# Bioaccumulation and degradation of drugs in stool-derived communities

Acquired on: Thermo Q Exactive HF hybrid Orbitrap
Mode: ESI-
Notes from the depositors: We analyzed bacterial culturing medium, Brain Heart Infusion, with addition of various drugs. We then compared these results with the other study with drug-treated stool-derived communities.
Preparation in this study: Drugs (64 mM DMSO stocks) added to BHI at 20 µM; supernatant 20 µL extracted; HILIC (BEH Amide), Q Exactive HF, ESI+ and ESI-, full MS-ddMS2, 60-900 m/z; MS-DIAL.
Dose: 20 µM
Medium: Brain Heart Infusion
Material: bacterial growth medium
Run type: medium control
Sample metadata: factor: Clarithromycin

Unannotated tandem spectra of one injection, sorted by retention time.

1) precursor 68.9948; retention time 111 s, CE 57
- 68.9948: 999
- 52.6022: 49
- 59.0500: 49
- 60.4488: 47

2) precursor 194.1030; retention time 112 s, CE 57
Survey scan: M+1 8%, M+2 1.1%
- 60.9145: 999
- 108.1641: 939
- 151.6707: 907
- 54.6339: 872
- 54.5371: 862
- 100.7823: 813

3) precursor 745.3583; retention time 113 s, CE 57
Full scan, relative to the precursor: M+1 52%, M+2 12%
- 671.2228: 999
- 745.3668: 970
- 140.9857: 968
- 203.8016: 890
- 618.9211: 839
- 539.6942: 820

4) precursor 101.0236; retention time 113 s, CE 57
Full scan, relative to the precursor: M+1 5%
- 99.9250: 999

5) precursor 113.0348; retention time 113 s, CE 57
- 68.9948: 999

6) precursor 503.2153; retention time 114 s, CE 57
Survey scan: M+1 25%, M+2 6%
- 275.1038: 999
- 472.0733: 254
- 314.3295: 247
- 110.1437: 238
- 132.8276: 215
- 305.7059: 203
- 91.0291: 203

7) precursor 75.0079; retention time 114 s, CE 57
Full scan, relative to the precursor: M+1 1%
- 75.0079: 999
- 72.9920: 68
- 72.4925: 22
- 61.7653: 19

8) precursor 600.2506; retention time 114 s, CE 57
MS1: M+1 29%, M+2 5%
- 600.2502: 999
- 114.0559: 282
- 340.4171: 228
- 128.8681: 214
- 108.9290: 202
- 269.9449: 200

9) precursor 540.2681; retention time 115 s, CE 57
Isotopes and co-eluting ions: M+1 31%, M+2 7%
- 312.1563: 999
- 88.0396: 805
- 114.9781: 439
- 303.2758: 438
- 241.8450: 435

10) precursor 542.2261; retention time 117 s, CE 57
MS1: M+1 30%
- 314.1143: 999
- 227.1046: 640
- 531.6762: 464
- 411.4868: 367
- 429.1435: 328

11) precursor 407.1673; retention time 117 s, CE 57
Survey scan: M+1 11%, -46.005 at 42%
- 227.1031: 999
- 183.1137: 271
- 362.6927: 121
- 257.9093: 107

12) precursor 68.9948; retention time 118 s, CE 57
- 68.9949: 999

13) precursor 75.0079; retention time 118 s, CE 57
- 75.0079: 999
- 72.9921: 67
- 56.9743: 28

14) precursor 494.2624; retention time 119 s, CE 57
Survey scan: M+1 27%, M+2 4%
- 494.2627: 999
- 116.0708: 288
- 120.8559: 137
- 357.3444: 125
- 123.0066: 119
- 331.1655: 116
- 405.4833: 114
- 137.0258: 103

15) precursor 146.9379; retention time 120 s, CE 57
- 102.9481: 999
- 87.9245: 868
- 122.6943: 420
- 57.4870: 412
- 124.3490: 351
- 89.4648: 346
- 57.0474: 342
- 67.4198: 333
- 108.5459: 320

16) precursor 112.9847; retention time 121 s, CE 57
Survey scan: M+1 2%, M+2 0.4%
- 68.9949: 999

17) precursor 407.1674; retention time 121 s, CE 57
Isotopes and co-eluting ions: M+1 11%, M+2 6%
- 227.1032: 999
- 52.1946: 360
- 65.7151: 352
- 307.4579: 348
- 243.4651: 335
- 55.6675: 313
- 81.2864: 300

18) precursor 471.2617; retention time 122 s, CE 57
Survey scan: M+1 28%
- 471.2634: 999
- 227.1402: 146
- 407.7283: 140
- 176.8939: 136
- 94.9902: 132

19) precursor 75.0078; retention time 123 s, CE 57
- 75.0079: 999
- 71.8526: 50
- 56.6384: 46
- 50.7318: 45
- 72.9921: 45
- 63.7142: 39

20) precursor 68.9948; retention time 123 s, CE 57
- 68.9948: 999
- 66.3615: 40

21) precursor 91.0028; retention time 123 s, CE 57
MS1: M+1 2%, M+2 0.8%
- 75.4260: 999

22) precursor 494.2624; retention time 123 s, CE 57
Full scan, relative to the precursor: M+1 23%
- 494.2617: 999
- 277.7014: 355
- 214.6805: 305
- 125.6827: 296
- 149.1285: 292
- 69.7911: 265
- 71.6302: 264
- 118.7963: 237

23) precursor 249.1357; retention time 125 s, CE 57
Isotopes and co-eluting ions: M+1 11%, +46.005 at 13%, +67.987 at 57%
- 249.1379: 999
- 169.0981: 693
- 79.9565: 409
- 114.5497: 255
- 102.1824: 231
- 95.4625: 225
- 61.4927: 217
- 154.7450: 217
- 59.7545: 215
- 59.1592: 199

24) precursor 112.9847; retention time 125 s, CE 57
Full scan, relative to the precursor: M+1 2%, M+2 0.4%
- 68.9948: 999

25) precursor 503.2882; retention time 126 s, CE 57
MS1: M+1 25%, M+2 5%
- 503.2855: 999
- 206.7547: 250
- 167.0809: 209
- 191.2088: 173
- 467.8634: 170

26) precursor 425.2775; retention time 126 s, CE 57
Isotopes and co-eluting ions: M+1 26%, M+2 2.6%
- 425.2785: 999
- 213.1234: 235
- 169.1339: 181
- 418.4008: 56

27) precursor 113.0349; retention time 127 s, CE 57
- 68.9948: 999

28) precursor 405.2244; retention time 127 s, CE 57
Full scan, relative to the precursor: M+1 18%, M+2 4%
- 130.0869: 999
- 285.1820: 754
- 405.2256: 635
- 315.1947: 407
- 176.1908: 361
- 76.9419: 334
- 110.9943: 311

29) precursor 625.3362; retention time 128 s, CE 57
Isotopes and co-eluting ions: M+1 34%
- 625.3338: 999
- 568.6614: 365
- 132.8256: 330
- 281.0825: 323
- 444.9394: 307
- 157.1949: 304
- 336.7910: 288
- 260.2556: 284

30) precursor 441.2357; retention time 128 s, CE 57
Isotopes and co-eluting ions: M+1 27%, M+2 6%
- 441.2353: 999
- 397.2072: 611
- 151.9770: 423
- 396.4669: 362
- 81.9644: 358
- 214.1004: 345
- 71.9869: 327

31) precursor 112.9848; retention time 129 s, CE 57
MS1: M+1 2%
- 68.9948: 999

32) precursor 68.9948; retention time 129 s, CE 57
- 68.9948: 999
- 56.0856: 43
- 56.3082: 43

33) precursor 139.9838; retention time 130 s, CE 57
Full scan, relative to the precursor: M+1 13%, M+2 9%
- 95.9338: 999
- 139.9839: 572
- 52.8078: 88
- 59.1582: 79
- 114.0652: 78

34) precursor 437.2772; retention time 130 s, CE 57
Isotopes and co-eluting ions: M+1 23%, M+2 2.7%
- 437.2802: 999
- 114.0557: 308
- 183.1483: 247
- 172.8721: 217
- 101.8626: 212
- 167.1357: 201

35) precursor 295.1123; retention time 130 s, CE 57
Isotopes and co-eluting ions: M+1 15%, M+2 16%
- 295.1131: 999
- 141.8303: 187
- 115.0014: 167
- 275.0168: 166

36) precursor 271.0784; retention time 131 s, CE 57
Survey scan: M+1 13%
- 87.9119: 999
- 70.0690: 829
- 128.0351: 819

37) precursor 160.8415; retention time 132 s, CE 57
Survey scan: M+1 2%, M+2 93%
- 160.8415: 999
- 160.8055: 16
- 160.8662: 10
- 160.8852: 10
- 160.8731: 7

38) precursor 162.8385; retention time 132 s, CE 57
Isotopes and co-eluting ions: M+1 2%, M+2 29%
- 162.8386: 999
- 162.8711: 21
- 162.7944: 10

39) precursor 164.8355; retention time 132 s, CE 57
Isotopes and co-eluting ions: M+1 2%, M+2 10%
- 164.8356: 999
- 164.8025: 22
- 164.8788: 17

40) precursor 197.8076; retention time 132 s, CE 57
- 162.8385: 999
- 197.8076: 633
- 160.8416: 359

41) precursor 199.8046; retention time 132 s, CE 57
- 199.8047: 999
- 162.8385: 868
- 164.8355: 758

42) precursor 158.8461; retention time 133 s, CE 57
- 158.8461: 999
- 84.0171: 6
- 66.9890: 6

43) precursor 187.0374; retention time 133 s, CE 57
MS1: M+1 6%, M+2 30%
- 88.0393: 999
- 130.0872: 725
- 176.1555: 674
- 136.9361: 565

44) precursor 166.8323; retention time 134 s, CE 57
- 166.8330: 999
- 112.0420: 13
- 89.0171: 11
- 115.9801: 10
- 93.0358: 10

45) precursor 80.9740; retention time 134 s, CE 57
- 75.6694: 999
- 66.4849: 938
- 52.6202: 890

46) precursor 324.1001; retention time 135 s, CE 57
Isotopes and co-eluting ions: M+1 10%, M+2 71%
- 288.1240: 999
- 62.6583: 694
- 71.6648: 676

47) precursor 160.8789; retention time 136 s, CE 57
- 160.8415: 999
- 160.8735: 19
- 160.8010: 18
- 160.8898: 8

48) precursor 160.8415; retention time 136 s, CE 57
- 160.8415: 999
- 160.8077: 18
- 160.8852: 11
- 160.8662: 10

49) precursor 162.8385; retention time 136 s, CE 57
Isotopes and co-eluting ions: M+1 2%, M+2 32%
- 162.8385: 999
- 117.0457: 6
- 75.9685: 5

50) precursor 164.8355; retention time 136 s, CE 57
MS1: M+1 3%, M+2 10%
- 164.8356: 999
- 164.8699: 19
- 164.7917: 14

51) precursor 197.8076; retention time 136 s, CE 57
- 162.8385: 999
- 197.8076: 896
- 160.8414: 366

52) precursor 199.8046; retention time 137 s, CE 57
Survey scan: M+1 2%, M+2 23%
- 199.8046: 999
- 162.8385: 852
- 164.8355: 789

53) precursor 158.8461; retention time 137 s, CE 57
- 158.8461: 999
- 51.8348: 22
- 79.0069: 22

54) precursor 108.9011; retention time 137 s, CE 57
- 108.9014: 999
- 104.9419: 743
- 90.2403: 517
- 58.2925: 515
- 98.2291: 497
- 62.4475: 436

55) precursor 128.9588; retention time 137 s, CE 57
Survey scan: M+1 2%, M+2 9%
- 62.0434: 999
- 63.1016: 970
- 89.5742: 940
- 109.6817: 932
- 80.6389: 819
- 77.9360: 789

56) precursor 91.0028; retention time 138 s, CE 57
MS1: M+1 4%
- 52.2516: 999
- 53.7996: 871

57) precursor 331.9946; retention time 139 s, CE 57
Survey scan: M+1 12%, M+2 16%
- 164.0711: 999
- 147.0437: 190
- 104.9443: 158
- 268.7343: 132
- 195.1287: 130
- 78.8986: 116

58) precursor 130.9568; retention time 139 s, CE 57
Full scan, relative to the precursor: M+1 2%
- 53.6704: 999
- 104.0870: 933
- 64.1673: 866

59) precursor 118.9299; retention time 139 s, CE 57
- 51.2651: 999
- 86.1105: 803
- 65.4449: 757

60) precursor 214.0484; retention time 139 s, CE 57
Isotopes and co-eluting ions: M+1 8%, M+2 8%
- 130.0866: 999
- 184.0725: 105
- 113.0348: 54
- 125.0351: 53

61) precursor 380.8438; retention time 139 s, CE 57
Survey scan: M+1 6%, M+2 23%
- 128.9587: 999
- 69.4543: 115
- 122.9824: 107
- 76.1315: 106
- 258.6268: 101
- 118.4706: 100
- 321.5760: 98
- 122.5009: 98
- 78.3180: 96
- 85.0629: 95

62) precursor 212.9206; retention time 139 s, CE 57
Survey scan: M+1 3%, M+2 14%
- 128.9586: 999
- 122.1396: 155
- 84.8760: 127
- 193.7276: 121
- 68.7743: 121
- 65.6016: 120
- 56.0889: 120

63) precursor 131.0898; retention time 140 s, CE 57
- 131.0902: 999
- 103.0588: 40
- 112.4958: 37
- 76.9725: 35
- 58.1091: 35
- 83.7779: 30

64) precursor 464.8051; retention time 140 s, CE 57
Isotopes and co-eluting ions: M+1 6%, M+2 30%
- 128.9592: 999
- 224.4170: 480
- 91.4539: 450
- 53.3824: 439
- 118.4698: 439
- 126.4875: 431
- 147.4830: 428
- 177.3084: 384

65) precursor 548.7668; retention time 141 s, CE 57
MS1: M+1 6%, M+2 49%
- 445.1265: 999
- 190.1029: 908
- 58.9797: 890
- 102.1385: 872

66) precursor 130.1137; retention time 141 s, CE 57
- 130.1151: 999
- 56.9303: 619
- 63.8950: 599

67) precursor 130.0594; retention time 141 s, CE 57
- 130.0571: 999
- 84.0812: 850
- 56.0235: 830
- 59.0236: 723

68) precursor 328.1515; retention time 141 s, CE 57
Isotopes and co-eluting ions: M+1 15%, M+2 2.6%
- 328.1536: 999
- 298.1401: 581
- 266.1509: 189
- 180.1036: 170
- 129.1034: 165
- 284.1238: 160
- 146.0785: 157
- 154.0143: 147

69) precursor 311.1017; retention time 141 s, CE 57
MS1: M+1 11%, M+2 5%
- 227.1396: 999
- 183.1501: 104
- 242.4197: 88
- 150.4650: 74
- 116.7391: 68
- 68.7749: 67
- 83.6216: 66
- 63.0742: 65
- 93.6090: 65
- 50.6363: 62

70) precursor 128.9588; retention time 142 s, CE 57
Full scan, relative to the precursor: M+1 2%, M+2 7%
- 53.9267: 999
- 91.9566: 860
- 72.4898: 838
- 123.4930: 819
- 93.5505: 780

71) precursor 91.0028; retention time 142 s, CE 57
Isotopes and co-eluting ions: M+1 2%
- 68.4485: 999
- 50.0650: 940
- 51.1349: 938
- 55.3809: 920
- 58.3995: 825

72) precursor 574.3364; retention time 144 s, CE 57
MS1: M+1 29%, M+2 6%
- 574.3345: 999
- 114.0552: 395
- 232.2561: 378
- 350.0371: 363
- 69.9749: 343
- 99.0656: 335
- 207.0929: 330

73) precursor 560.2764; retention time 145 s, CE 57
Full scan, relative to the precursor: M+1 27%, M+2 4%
- 560.2745: 999
- 516.2492: 893
- 552.4415: 468
- 218.1585: 383
- 223.1768: 352

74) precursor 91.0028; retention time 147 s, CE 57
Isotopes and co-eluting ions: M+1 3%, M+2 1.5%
- 54.8540: 999
- 52.6192: 930
- 59.3354: 925
- 69.2790: 912
- 56.3400: 858
- 71.7038: 815

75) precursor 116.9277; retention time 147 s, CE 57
- 116.9277: 999
- 99.9249: 710
- 73.0284: 34

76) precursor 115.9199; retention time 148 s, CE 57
- 115.9199: 999
- 99.9249: 937
- 74.0237: 58

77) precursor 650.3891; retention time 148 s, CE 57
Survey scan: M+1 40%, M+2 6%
- 650.3877: 999
- 419.4242: 130
- 113.0720: 128
- 333.3958: 128
- 339.9390: 116

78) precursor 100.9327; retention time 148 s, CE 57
- 100.9327: 999
- 75.1074: 98

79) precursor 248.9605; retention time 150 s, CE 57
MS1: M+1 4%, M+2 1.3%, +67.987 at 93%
- 112.9848: 999

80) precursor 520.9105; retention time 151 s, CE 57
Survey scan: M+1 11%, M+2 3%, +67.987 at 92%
- 112.9847: 999
- 248.9592: 555
- 427.0530: 241
- 152.9890: 228
- 83.1192: 217
- 110.0487: 212
- 220.9972: 186

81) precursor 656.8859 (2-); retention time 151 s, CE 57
- 112.9848: 999
- 248.9597: 600
- 316.9500: 365
- 679.4510: 306
- 174.9323: 280
- 198.6024: 274
- 117.2614: 271
- 385.1765: 239
- 374.4177: 231
- 167.0104: 212

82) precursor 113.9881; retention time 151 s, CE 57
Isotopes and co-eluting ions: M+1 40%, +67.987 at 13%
- 97.9304: 999
- 100.5212: 353
- 59.7300: 343
- 59.0342: 343
- 85.2815: 334
- 50.4648: 293

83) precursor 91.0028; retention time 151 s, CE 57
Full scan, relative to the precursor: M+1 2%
- 58.3905: 999
- 79.7251: 956
- 52.1649: 940
- 53.5072: 894

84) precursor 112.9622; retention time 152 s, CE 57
- 68.9947: 999
- 102.9379: 515
- 78.5931: 419
- 59.7346: 408
- 93.4146: 385

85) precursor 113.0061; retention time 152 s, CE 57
- 68.9947: 999
- 103.9786: 390
- 99.0980: 379
- 56.9404: 329

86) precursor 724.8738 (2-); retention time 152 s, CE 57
- 112.9846: 999
- 316.9470: 658
- 384.9377: 440
- 958.7749: 395
- 144.9315: 371
- 118.4630: 360
- 278.6562: 357
- 196.8956: 341
- 267.3218: 339
- 1079.2332: 336

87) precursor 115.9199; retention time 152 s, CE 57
- 115.9199: 999
- 99.9250: 815

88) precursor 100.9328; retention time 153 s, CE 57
- 100.9328: 999
- 69.8907: 76

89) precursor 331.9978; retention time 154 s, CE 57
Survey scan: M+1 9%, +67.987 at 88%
- 128.0346: 999
- 196.0226: 383
- 321.9101: 68
- 189.9792: 63
- 312.1663: 55
- 219.1750: 55

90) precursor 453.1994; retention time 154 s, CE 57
- 112.9848: 999
- 453.1991: 393
- 248.9616: 349
- 180.9723: 141
- 213.1225: 111
- 128.0349: 95

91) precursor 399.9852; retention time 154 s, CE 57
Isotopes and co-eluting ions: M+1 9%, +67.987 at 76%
- 128.0346: 999
- 196.0218: 744
- 319.4980: 340
- 221.8330: 326
- 102.1923: 314

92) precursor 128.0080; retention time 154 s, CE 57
- 128.0108: 999
- 58.0221: 747

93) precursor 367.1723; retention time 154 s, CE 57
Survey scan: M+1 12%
- 187.1083: 999
- 143.1181: 174
- 62.8258: 112
- 68.2104: 111
- 72.2755: 110
- 283.5799: 100
- 325.9550: 97
- 235.4377: 91

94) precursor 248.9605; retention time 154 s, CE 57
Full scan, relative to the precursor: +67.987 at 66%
- 112.9848: 999
- 205.0658: 129
- 179.4654: 107
- 111.2357: 95
- 97.9532: 91
- 116.3499: 89
- 77.1164: 84
- 119.7544: 80

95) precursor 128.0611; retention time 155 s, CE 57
- 82.0291: 999
- 124.5680: 414
- 77.3123: 372
- 96.8086: 365
- 61.3299: 360
- 52.6670: 351
- 104.5009: 351
- 80.6629: 321

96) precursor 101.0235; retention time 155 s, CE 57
- 55.0180: 999

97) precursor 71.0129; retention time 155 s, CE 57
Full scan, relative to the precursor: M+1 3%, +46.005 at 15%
- 71.0128: 999
- 53.5887: 351

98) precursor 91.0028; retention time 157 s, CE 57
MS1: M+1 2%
- 76.7083: 999
- 55.6038: 917

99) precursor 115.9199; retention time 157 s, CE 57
- 115.9199: 999
- 99.9249: 730

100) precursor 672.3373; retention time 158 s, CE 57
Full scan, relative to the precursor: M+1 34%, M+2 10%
- 672.3405: 999
- 374.3539: 188
- 66.0210: 168
- 484.0877: 162

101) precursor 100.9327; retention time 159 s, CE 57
- 100.9327: 999
- 93.9424: 246

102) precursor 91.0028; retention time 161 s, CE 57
- 65.1803: 999
- 55.2454: 965

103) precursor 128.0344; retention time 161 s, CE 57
- 128.0344: 999
- 93.3894: 72

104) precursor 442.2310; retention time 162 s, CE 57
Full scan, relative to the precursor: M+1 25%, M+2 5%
- 442.2306: 999
- 180.1132: 210
- 113.0713: 185
- 127.0511: 97
- 198.1249: 94
- 242.1139: 82
- 197.0562: 68
- 311.1372: 67

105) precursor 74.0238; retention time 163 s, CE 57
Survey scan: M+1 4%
- 74.0238: 999
- 67.5752: 29
- 61.2165: 23
- 60.0135: 23

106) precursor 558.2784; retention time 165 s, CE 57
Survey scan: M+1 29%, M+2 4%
- 558.2749: 999
- 514.2498: 435
- 448.6039: 257
- 201.2367: 220
- 110.7949: 205
- 90.7852: 202
- 72.8105: 201
- 52.3340: 196

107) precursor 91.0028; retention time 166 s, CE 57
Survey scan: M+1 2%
- 84.2828: 999
- 76.0234: 957
- 61.6809: 957
- 75.6047: 930
- 88.2535: 876
- 73.9239: 833
- 75.4582: 829
- 54.1628: 804

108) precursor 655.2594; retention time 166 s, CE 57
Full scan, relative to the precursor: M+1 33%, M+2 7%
- 655.2587: 999
- 526.2155: 363
- 561.3145: 274
- 203.0105: 263
- 647.2999: 262
- 221.7509: 255
- 352.7302: 244
- 99.0794: 243

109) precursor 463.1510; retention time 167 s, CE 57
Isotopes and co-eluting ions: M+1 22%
- 463.1519: 999
- 127.0509: 549
- 347.1431: 431
- 348.1201: 402
- 239.8995: 329

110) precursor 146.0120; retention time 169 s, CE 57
- 102.0552: 999
- 128.0345: 393

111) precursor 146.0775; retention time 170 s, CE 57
- 102.0552: 999
- 128.0345: 416

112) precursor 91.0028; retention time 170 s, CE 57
- 55.6951: 999
- 58.6060: 781
- 69.4075: 690

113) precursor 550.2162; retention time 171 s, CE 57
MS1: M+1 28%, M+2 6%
- 550.2127: 999
- 140.1458: 494
- 145.1247: 476
- 166.0695: 437
- 127.9930: 410
- 140.1317: 388

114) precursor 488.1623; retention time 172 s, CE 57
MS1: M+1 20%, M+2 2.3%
- 146.0450: 999
- 102.0548: 413
- 372.2719: 180
- 194.3888: 167
- 68.2198: 160
- 75.5428: 155

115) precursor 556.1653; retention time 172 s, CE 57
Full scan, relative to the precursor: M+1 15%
- 214.0483: 999
- 78.9578: 741
- 140.0112: 254
- 550.7228: 236
- 156.9850: 206
- 530.5387: 190
- 109.9532: 175

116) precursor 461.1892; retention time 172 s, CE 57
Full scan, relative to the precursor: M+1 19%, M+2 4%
- 461.1902: 999
- 443.1811: 321
- 412.3762: 246
- 166.8253: 240
- 221.1706: 237
- 95.0739: 236

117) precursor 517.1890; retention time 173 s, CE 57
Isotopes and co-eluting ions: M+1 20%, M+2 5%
- 175.0723: 999
- 84.0139: 439
- 66.0090: 371
- 84.1629: 363

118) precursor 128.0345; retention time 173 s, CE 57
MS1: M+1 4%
- 128.0345: 999
- 112.1715: 89
